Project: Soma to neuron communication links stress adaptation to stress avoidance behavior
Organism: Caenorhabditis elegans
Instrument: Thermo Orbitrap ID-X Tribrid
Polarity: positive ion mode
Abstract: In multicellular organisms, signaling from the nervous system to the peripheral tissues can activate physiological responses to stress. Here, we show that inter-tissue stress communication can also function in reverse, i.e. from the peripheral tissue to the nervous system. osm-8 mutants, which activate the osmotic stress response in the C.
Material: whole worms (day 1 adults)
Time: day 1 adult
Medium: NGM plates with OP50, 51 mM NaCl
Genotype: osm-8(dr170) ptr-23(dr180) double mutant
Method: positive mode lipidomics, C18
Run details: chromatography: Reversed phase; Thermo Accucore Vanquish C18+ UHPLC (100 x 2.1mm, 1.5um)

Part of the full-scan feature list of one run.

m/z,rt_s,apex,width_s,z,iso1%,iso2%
868.6808,1050,3.7e5,9,1,66,-
666.6036,1050,2.2e5,8,1,46,-
846.7025,1052,1.9e6,6,1,58,16
759.6373,1052,5.1e5,6,1,48,-
769.5871,1053,7.9e5,8,1,52,-
686.5929,1053,7.5e5,8,1,42,45
714.6249,1053,2.7e5,8,1,45,-
669.5664,1053,2.6e5,6,-,-,-
768.6133,1053,2.5e5,6,-,-,-
691.5481,1053,2.3e5,8,-,-,-
620.5976,1055,9.4e5,6,1,46,-
772.6212,1055,5.4e5,11,1,52,14
660.5902,1055,4.9e5,8,-,-,-
885.7029,1055,1.7e5,8,1,49,-
666.5668,1056,1.1e6,8,1,46,-
768.5877,1056,6.7e5,8,-,-,-
694.5982,1056,6.1e5,8,1,46,-
718.5979,1056,5.3e5,8,1,49,-
730.5981,1056,3.2e5,6,-,-,-
652.5875,1056,3.1e5,11,-,-,-
915.7694,1056,2.8e5,5,-,-,-
830.6633,1058,1.3e6,9,-,-,-
664.5876,1058,5.3e5,8,1,47,-
789.6476,1058,2.1e5,8,-,-,-
800.6609,1059,1.8e6,6,1,46,-
596.5977,1059,9.2e5,6,1,43,-
841.6872,1059,5.0e5,6,-,-,-
870.7390,1059,4.9e5,6,-,-,-
805.6163,1059,4.2e5,6,1,47,-
798.7181,1061,9.7e5,8,1,57,-
784.6233,1061,3.0e5,8,-,-,-
692.6169,1061,3.0e5,8,1,43,-
681.5857,1061,2.8e5,6,-,-,-
754.6555,1061,2.0e5,6,-,-,-
769.6663,1062,1.2e6,8,1,47,-
733.5949,1062,7.7e5,8,1,47,-
812.7337,1062,3.6e5,6,-,-,-
798.6822,1062,3.3e5,6,-,-,-
810.6809,1062,2.7e5,6,-,-,-
810.5983,1062,2.5e5,6,-,-,-
780.5879,1062,2.0e5,8,-,-,-
826.6319,1064,7.1e5,8,1,49,-
626.6082,1064,5.8e5,6,-,-,-
784.7024,1064,3.3e5,8,-,-,-
1052.7644,1065,3.7e5,5,-,-,-
630.5795,1067,1.9e6,6,1,46,11
695.7022,1067,1.5e6,6,1,39,-
666.6508,1067,1.5e6,6,1,47,13
803.6999,1067,1.2e6,9,1,52,14
653.6555,1067,9.6e5,6,1,42,-
709.7182,1067,5.7e5,6,1,41,-
725.7130,1067,5.4e5,8,-,-,-
696.6619,1067,3.5e5,6,-,-,-
660.5901,1068,1.5e6,8,1,46,-
683.6659,1068,7.5e5,8,1,52,-
642.5671,1068,3.5e5,6,-,-,-
670.5978,1068,2.1e5,8,-,-,-
860.7180,1070,6.6e5,5,-,-,-
680.6187,1070,5.9e5,6,-,-,-
657.5428,1070,5.4e5,8,-,-,-
730.5980,1070,3.3e5,9,1,38,-
758.6286,1070,1.8e5,8,-,-,-
654.5669,1072,7.3e5,8,1,45,-
682.5982,1072,4.1e5,6,-,-,-
626.5720,1072,3.2e5,8,1,48,-
446.2748,1072,2.1e5,204,-,-,-
692.6161,1073,1.1e6,6,1,41,-
715.6922,1073,6.9e5,6,1,41,-
728.6399,1073,5.2e5,8,-,-,-
796.6237,1073,4.0e5,6,-,-,-
680.5823,1075,1.5e6,8,1,47,-
654.6397,1075,9.1e5,6,1,38,-
596.5613,1075,8.8e5,6,1,36,-
708.6140,1075,8.0e5,6,1,42,-
850.6739,1075,5.9e5,8,1,61,-
877.7366,1075,5.2e5,9,-,-,-
744.6135,1075,4.9e5,9,1,57,-
756.6712,1075,4.3e5,8,-,-,-
810.6809,1075,4.2e5,6,1,57,-
493.4980,1075,3.7e5,6,-,-,-
612.5924,1075,3.4e5,6,-,-,-
848.7273,1075,3.4e5,12,1,36,-
433.4767,1075,3.0e5,6,-,-,-
873.7504,1075,2.9e5,6,-,-,-
860.6755,1075,2.7e5,6,-,-,-
772.6447,1075,2.4e5,9,-,-,-
810.5984,1075,2.2e5,9,-,-,-
760.6214,1076,1.7e6,8,1,48,12
685.5374,1076,1.6e5,8,-,-,-
844.6787,1079,8.8e5,9,1,57,20
867.6922,1079,5.5e5,8,1,53,17
364.2330,1079,4.9e5,186,-,-,-
406.2435,1079,4.7e5,175,-,-,-
408.2592,1079,4.7e5,178,-,-,-
350.2174,1079,4.2e5,158,-,-,-
818.6634,1079,3.6e5,12,1,51,-
814.6324,1079,3.5e5,9,1,54,-
593.5981,1079,3.3e5,8,-,-,-
348.2381,1079,2.7e5,152,-,-,-
678.6032,1079,2.2e5,8,-,-,-
